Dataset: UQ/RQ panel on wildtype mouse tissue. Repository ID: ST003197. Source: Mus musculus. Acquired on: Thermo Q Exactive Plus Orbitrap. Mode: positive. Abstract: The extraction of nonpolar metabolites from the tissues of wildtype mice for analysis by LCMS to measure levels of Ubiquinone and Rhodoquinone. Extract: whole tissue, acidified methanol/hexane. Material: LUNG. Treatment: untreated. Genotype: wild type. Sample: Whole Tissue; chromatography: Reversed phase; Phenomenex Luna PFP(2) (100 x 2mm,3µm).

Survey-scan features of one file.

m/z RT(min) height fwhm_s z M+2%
716.938 0.43 4.4e4 4 - -
760.960 0.43 3.0e4 4 - -
738.547 0.44 2.5e4 2 - -
716.414 0.44 5.4e4 2 - -
636.398 0.44 3.6e4 4 - -
606.872 0.45 5.4e4 4 - -
788.620 0.45 5.0e4 2 - -
702.428 0.45 3.0e4 3 - -
708.648 0.45 2.4e4 4 - -
687.432 0.45 2.4e4 3 - -
694.924 0.45 4.7e4 4 2 -
637.739 0.45 2.8e4 3 - -
686.407 0.45 2.5e4 2 - -
672.912 0.45 5.4e4 4 1 -
643.404 0.45 3.4e4 4 1 -
625.392 0.45 3.0e4 4 - -
861.505 0.45 2.9e4 1 - -
614.385 0.46 3.3e4 4 - -
815.699 0.46 3.6e4 2 1 -
659.747 0.46 2.8e4 2 - -
630.555 0.46 2.5e4 5 - -
815.544 0.46 5.6e4 10 - -
601.522 0.46 3.4e4 11 - -
651.400 0.46 3.1e4 4 - -
653.548 0.46 2.9e4 4 - -
717.441 0.47 2.4e4 2 - -
658.410 0.47 3.3e4 4 - -
708.510 0.47 3.4e4 6 - -
841.576 0.47 2.9e4 5 - -
604.536 0.47 2.8e4 9 - -
819.591 0.47 2.3e4 3 1 -
731.579 0.47 4.7e4 5 - -
740.523 0.47 4.4e4 2 - -
692.524 0.47 3.4e4 6 1 -
609.524 0.47 3.1e4 4 1 -
674.514 0.47 2.8e4 4 - -
634.455 0.47 2.4e4 4 - -
773.549 0.47 2.3e4 4 - -
764.530 0.48 6.7e4 5 1 -
743.545 0.48 6.5e4 5 - -
